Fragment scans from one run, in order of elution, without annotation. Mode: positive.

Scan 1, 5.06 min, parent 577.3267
very strong [> 50 %] | 575.267 575.307 577.331
strong [20–50 %] | 125.097 149.084 169.108 249.116 279.155 291.163 303.216 308.150 308.203 327.223 337.097 341.139 347.232 373.217 379.224 386.213 393.262 401.244 411.140 444.147 463.275 477.293 479.282 497.292 525.350 541.352 548.207 559.326 560.343 563.311 563.462 574.276 574.356

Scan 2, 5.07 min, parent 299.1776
very strong [> 50 %] | 135.084 136.082 155.062 193.123 245.224 247.103 253.062 257.242 257.271 261.171 263.909 279.201 284.266 297.170 297.236
strong [20–50 %] | 115.054 260.162 275.043

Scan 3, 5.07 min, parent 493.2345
very strong [> 50 %] | 493.238
strong [20–50 %] | 109.064 142.082 149.098 210.162 211.063 233.155 236.112 259.084 307.190 335.170 385.232 417.146 450.152 454.249 491.275
medium [5–20 %] | 197.121 227.176 230.108 288.915 308.189 325.203 396.192 419.116 421.249 433.217 437.253 452.114 455.336 460.314 473.296 474.327 476.854 477.275 478.333 486.169

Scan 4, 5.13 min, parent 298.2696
very strong [> 50 %] | 223.174 240.249 257.246 275.258 280.261 289.135 290.158 298.273
strong [20–50 %] | 75.878 107.049 109.099 123.006 129.061 134.098 148.089 226.086 233.146 239.233 250.254 258.255 263.230 276.113 278.244 279.150 279.181 281.260 282.129 282.259 283.012 292.063
medium [5–20 %] | 279.218 280.956 296.128

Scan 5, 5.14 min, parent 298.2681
very strong [> 50 %] | 250.256 280.263
strong [20–50 %] | 96.083 109.095 145.022 197.188 220.131 248.241 251.249 257.239 261.190 263.250 264.261 266.028 278.242 281.265 281.294 282.272
medium [5–20 %] | 109.062 150.167 152.061 169.799 183.173 220.072 222.925 236.128 251.197 262.245 263.204 269.277 279.118 279.201 281.097 281.203 290.745

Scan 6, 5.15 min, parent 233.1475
very strong [> 50 %] | 233.151
strong [20–50 %] | 145.070 160.119 182.097 213.113 221.074 230.760
medium [5–20 %] | 80.957 145.173 153.052 186.969 193.993

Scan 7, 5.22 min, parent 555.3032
very strong [> 50 %] | 91.051 98.984 105.075 107.088 109.100 123.082 137.062 154.090 229.134 245.150 246.138 281.140 312.224 326.270 333.173 339.198 359.172 366.253 457.935 473.847 475.148 484.276 487.272 490.203 501.353 521.335 526.578 541.296 541.378 552.087 552.325 553.265 553.310
strong [20–50 %] | 161.134 365.221 553.168

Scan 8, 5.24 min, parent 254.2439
very strong [> 50 %] | 254.247
strong [20–50 %] | 103.055 109.066 111.888 123.080 133.104 155.102 193.971 197.004 226.221 232.053 236.241 237.178
medium [5–20 %] | 109.100 224.249 225.231 235.095

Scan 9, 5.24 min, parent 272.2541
very strong [> 50 %] | 254.248
strong [20–50 %] | 224.243
medium [5–20 %] | 119.083 130.067 132.077 134.075 135.007 136.015 156.980 158.111 199.066 210.988 219.214 225.183 225.246 236.237 240.056 250.252 254.147 255.252 270.139
weak [≤ 5 %] | 180.172 235.972 253.819 253.965

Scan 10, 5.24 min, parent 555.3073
very strong [> 50 %] | 99.054 119.083 121.063 125.093 166.060 227.132 233.101 237.074 256.853 260.140 275.159 278.172 291.194 293.215 309.207 326.274 328.102 362.256 364.943 370.198 371.224 391.205 411.281 443.422 458.225 459.231 497.279 502.186 503.217 513.367 536.337 540.356 541.295 552.345
strong [20–50 %] | 368.236 466.743

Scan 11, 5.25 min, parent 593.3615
very strong [> 50 %] | 153.091 164.085 207.104 211.067 219.096 254.988 268.106 307.150 333.165 353.147 365.136 379.422 383.204 387.180 409.180 421.315 431.252 444.235 471.178 480.783 521.194 522.344 538.312 538.349 549.252 551.283 557.304 560.791 573.208 575.364 578.387 579.359 591.269 591.315 591.696 591.764

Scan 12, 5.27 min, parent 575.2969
very strong [> 50 %] | 369.195 387.206 415.236 539.287 540.286 573.267 573.315
strong [20–50 %] | 105.030 167.066 179.086 213.106 223.136 227.124 229.137 261.107 277.176 303.160 335.205 345.169 346.276 366.263 375.150 383.191 386.198 387.254 388.203 397.235 401.212 409.229 416.235 439.282 485.227 513.794 519.338 538.275 557.293

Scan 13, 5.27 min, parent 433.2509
very strong [> 50 %] | 433.256
strong [20–50 %] | 247.122 261.148 296.101 431.289
medium [5–20 %] | 95.048 99.048 138.068 149.135 169.133 204.090 222.162 231.172 233.125 273.135 279.158 282.015 299.119 302.672 305.174 309.164 315.209 321.199 330.168 333.169 358.685 359.149 361.185 365.122 373.194 381.207 409.080 415.240 421.687 430.177 431.245

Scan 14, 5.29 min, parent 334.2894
very strong [> 50 %] | 316.284
medium [5–20 %] | 95.089 149.101 192.124 198.802 201.076 210.774 214.108 223.097 224.246 237.147 238.083 238.255 247.119 251.251 255.865 263.223 268.768 271.139 274.994 281.264 287.321 288.239 289.132 298.272 299.286 317.286 317.996 318.291 321.302 332.294

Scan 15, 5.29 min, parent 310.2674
very strong [> 50 %] | 121.065 139.078 149.074 153.128 154.048 155.102 184.101 193.157 197.024 206.082 207.098 207.132 209.113 214.259 221.110 223.127 225.102 239.091 251.197 254.127 257.194 265.136 269.101 275.202 279.947 280.286 283.156 283.300 291.190 293.214 295.239 299.143 308.184
strong [20–50 %] | 218.863 249.072 291.115

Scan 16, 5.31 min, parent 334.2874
very strong [> 50 %] | 316.283 317.293
strong [20–50 %] | 95.087 133.102 135.098 141.087 160.034 183.098 205.086 205.157 213.869 223.124 223.166 245.112 263.237 269.330 293.252 298.277 299.288 308.217 309.206 314.270 317.145 331.848 332.181 332.314
medium [5–20 %] | 161.968 231.096 279.221 311.166 319.240 332.740

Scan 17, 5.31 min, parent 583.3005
very strong [> 50 %] | 583.308
medium [5–20 %] | 123.042 150.084 170.069 171.096 171.117 191.102 196.122 198.076 215.119 218.146 263.130 284.202 289.213 293.208 305.292 323.192 331.181 365.198 394.269 399.245 401.220 419.083 423.250 450.111 453.427 460.255 480.285 504.186 569.287 569.293 580.362 580.742 580.905 581.315 581.360

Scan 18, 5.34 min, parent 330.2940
very strong [> 50 %] | 263.089 265.094 294.278 295.277
strong [20–50 %] | 98.986 109.106 123.119 135.118 147.081 181.137 205.118 217.100 236.229 245.137 251.242 264.261 264.271 265.211 266.220 283.193 285.186 292.786 292.997 293.170 296.091 311.222 312.288 314.271 330.291
medium [5–20 %] | 264.964 271.080 294.809 295.943

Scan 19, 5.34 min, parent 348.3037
very strong [> 50 %] | 160.059 305.202 348.307
strong [20–50 %] | 98.111 124.868 125.062 160.208 165.056 170.160 185.115 227.192 263.131 265.105 283.016 283.086 291.146 303.150 327.094 332.189 339.202 346.280
medium [5–20 %] | 172.037 239.089

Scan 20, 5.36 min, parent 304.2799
very strong [> 50 %] | 304.284
strong [20–50 %] | 286.274
medium [5–20 %] | 123.117 153.091 156.085 215.000 251.241 256.263 263.124 266.283 268.265 269.258 269.974 275.096 277.107 286.317 287.272 302.146
weak [≤ 5 %] | 238.267 246.747 256.821 256.949 301.786

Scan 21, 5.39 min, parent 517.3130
very strong [> 50 %] | 515.294 517.312
strong [20–50 %] | 142.079 145.108 151.034 153.093 192.151 209.159 213.174 261.110 261.232 279.091 293.139 303.084 303.143 306.848 321.067 323.217 329.184 336.205 342.191 362.248 363.207 373.194 378.976 391.240 427.284 443.283 447.298 463.268 487.271 498.321 499.179 506.808 514.273 515.231

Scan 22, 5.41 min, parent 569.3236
very strong [> 50 %] | 567.348 569.328
strong [20–50 %] | 132.991
medium [5–20 %] | 151.115 173.096 191.096 195.123 243.143 246.144 249.179 263.111 291.132 307.215 309.164 312.311 318.216 347.187 372.137 377.188 399.229 401.220 413.212 416.175 471.216 493.729 505.317 516.551 527.217 531.270 531.357 535.867 537.295 549.300 551.301 554.334 566.323

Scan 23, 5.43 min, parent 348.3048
very strong [> 50 %] | 348.310
strong [20–50 %] | 109.064 119.085 156.957 169.820 176.065 209.128 233.064 238.144 245.071 263.133 308.178 311.197 328.131 330.288 331.289 332.159 332.207 332.301 333.172 346.683
medium [5–20 %] | 171.098 237.172 288.195 297.315 312.360 314.150 317.120 330.406

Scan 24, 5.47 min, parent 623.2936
very strong [> 50 %] | 621.406 621.424
strong [20–50 %] | 147.100 149.094 155.102 180.073 189.137 206.105 209.075 215.184 221.119 261.100 279.082 322.195 338.106 387.231 389.207 399.253 423.197 435.210 456.701 467.276 494.207 509.150 514.757 534.035 535.295 561.338 564.662 569.673 589.353 591.299 608.318 613.820 620.344 620.422

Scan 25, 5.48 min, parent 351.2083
very strong [> 50 %] | 311.148 349.196 349.315 351.213
strong [20–50 %] | 118.978 121.107 149.064 181.068 216.078 231.093 233.152 239.125 240.198 249.173 255.172 276.120 295.287 303.864 313.089 313.308 314.298 316.132 330.146 330.667 331.217 333.158 333.207 333.217 348.316 349.234 349.363
medium [5–20 %] | 337.674 341.176 347.321

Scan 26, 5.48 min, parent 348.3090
very strong [> 50 %] | 348.306
medium [5–20 %] | 137.099 148.070 150.158 173.051 173.093 177.083 181.052 185.045 199.066 202.866 204.093 205.899 219.140 221.080 227.060 233.192 236.082 241.223 245.065 269.859 275.991 276.127 282.136 291.160 294.303 299.684 302.887 310.138 323.164 329.181 330.286 330.293 330.310 331.301

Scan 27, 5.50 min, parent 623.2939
very strong [> 50 %] | 621.414 621.617 623.290
strong [20–50 %] | 98.978 109.100 125.068 137.062 149.094 169.051 169.100 191.063 219.096 223.157 248.903 279.132 286.273 308.252 335.189 343.851 355.169 369.237 378.229 380.206 384.124 435.179 447.299 468.714 512.227 587.342 590.409 594.376 604.272 605.286 619.386 620.316 621.358

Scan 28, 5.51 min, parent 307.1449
very strong [> 50 %] | 183.120 228.108 245.193 248.759 282.159 291.191 294.139 297.147 298.136 305.143 305.170
strong [20–50 %] | 125.013 227.057 228.147 240.148 252.783 263.282 263.311 267.078 273.142 293.116
medium [5–20 %] | 269.209 305.216

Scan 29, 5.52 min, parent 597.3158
very strong [> 50 %] | 597.323
medium [5–20 %] | 133.065 149.096 171.106 207.075 211.095 237.120 237.166 245.118 251.052 253.135 267.172 267.221 280.297 286.283 349.238 362.927 371.171 392.217 396.220 415.218 417.236 417.301 444.663 466.996 483.326 566.712 569.991 574.180 578.538 579.390 582.329 583.326 594.333 595.254 595.344

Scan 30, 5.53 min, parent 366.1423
very strong [> 50 %] | 366.139
strong [20–50 %] | 95.095 200.106 267.133 281.114 313.713 333.681 347.150 347.180 351.245 363.229
medium [5–20 %] | 155.107 175.809 189.093 205.112 221.119 248.131 251.181 264.961 278.098 283.026 297.157 307.187 309.199 315.181 326.162 344.157 345.143 346.235 349.282 357.299 363.314 363.701

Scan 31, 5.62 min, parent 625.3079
very strong [> 50 %] | 98.947 111.077 125.091 171.099 235.135 241.121 254.222 274.737 293.167 313.118 337.095 352.941 353.162 381.375 399.221 440.088 445.785 491.345 540.624 622.394 623.330 623.802
strong [20–50 %] | 91.053 167.072 181.054 195.805 227.171 341.221 349.197 371.133 453.233 471.268 473.189 528.302 609.666 623.373

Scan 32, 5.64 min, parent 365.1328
very strong [> 50 %] | 365.138
medium [5–20 %] | 102.055 120.025 137.120 143.108 149.094 161.083 175.917 183.842 223.002 247.216 263.101 277.193 293.774 297.308 311.675 326.960 345.323 355.207 362.326 363.145 363.220 363.260 363.333
weak [≤ 5 %] | 184.863 253.144 273.912 317.018 329.322 331.232 347.262 361.658

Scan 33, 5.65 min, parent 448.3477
very strong [> 50 %] | 327.283 446.384
strong [20–50 %] | 139.054 141.087 161.093 173.174 204.240 231.160 233.155 255.237 263.117 265.158 295.184 303.202 309.280 310.289 311.159 326.280 333.205 335.141 347.173 351.204 355.237 366.301 378.968 387.086 388.281 403.295 404.327 411.329 422.218 427.247 437.203 445.368 446.259 446.265

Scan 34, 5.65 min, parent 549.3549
very strong [> 50 %] | 547.358
strong [20–50 %] | 125.110 139.080 151.118 161.098 165.163 191.108 205.956 207.098 217.153 227.102 231.129 236.149 252.119 252.189 283.267 309.150 331.116 339.186 357.239 407.250 419.275 446.701 448.381 449.169 451.260 453.724 470.219 489.312 493.305 508.292 529.288 529.345 529.377 547.229 547.290

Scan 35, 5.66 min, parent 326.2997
very strong [> 50 %] | 137.099 308.294
strong [20–50 %] | 92.056 100.114 115.049 133.035 135.114 165.132 199.032 214.104 226.229 230.120 237.282 265.178 267.256 271.168 276.269 285.280 290.280 291.241 292.138 293.221 310.299 311.222 316.160 324.180
medium [5–20 %] | 110.974 295.030 309.238 309.304 310.355 311.165 312.357 313.240
weak [≤ 5 %] | 216.924

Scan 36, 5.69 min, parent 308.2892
very strong [> 50 %] | 92.883 107.090 122.092 131.034 153.017 175.105 179.110 186.238 207.101 252.110 265.214 272.876 273.185 275.195 278.285 289.154 290.270 291.183 292.207 296.060
strong [20–50 %] | 202.087 262.256 265.097 303.057

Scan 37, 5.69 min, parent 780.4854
very strong [> 50 %] | 437.191
strong [20–50 %] | 397.243 438.187
medium [5–20 %] | 119.087 145.104 171.072 206.082 245.084 253.014 257.070 303.119 309.299 325.192 334.707 343.124 344.305 355.991 365.228 366.145 366.305 369.244 373.921 387.278 419.141 437.086 443.376 479.265 549.331 620.352 670.286 732.184 735.327 761.456 767.383 777.435 778.428

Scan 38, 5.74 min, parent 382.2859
very strong [> 50 %] | 382.290
medium [5–20 %] | 132.098 151.073 156.078 177.062 196.111 273.181 278.111 293.234 293.957 304.895 313.201 314.330 327.212 331.220 339.146 347.254 354.973 355.195 358.089 359.107 360.118 363.260 364.168 367.248
weak [≤ 5 %] | 247.200

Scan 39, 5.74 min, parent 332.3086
very strong [> 50 %] | 135.047 206.110 224.147 277.222 277.939 278.282 296.297 314.306 326.172 330.248
strong [20–50 %] | 95.089 122.971 135.113 138.901 167.110 173.179 227.209 263.127 268.303 269.071 271.765 277.322 291.159 292.931 295.091 295.245 312.867 315.131 315.188 330.173

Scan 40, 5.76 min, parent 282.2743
very strong [> 50 %] | 84.055 101.062 127.146 135.116 137.136 165.030 167.117 190.005 209.038 211.213 252.266 253.267 254.288 263.928 264.266 280.199
strong [20–50 %] | 114.022 154.983 157.976 191.175 205.063 228.985 235.198 243.826 247.245 263.159 265.258
medium [5–20 %] | 205.257

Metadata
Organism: Homo sapiens
Mass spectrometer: maXis
Clinical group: healthy
Material: skin swab
Extract: ethanol-water (1:1)
Method: electrospray ionization (positive), C18 reverse phase, maXis Impact
Study: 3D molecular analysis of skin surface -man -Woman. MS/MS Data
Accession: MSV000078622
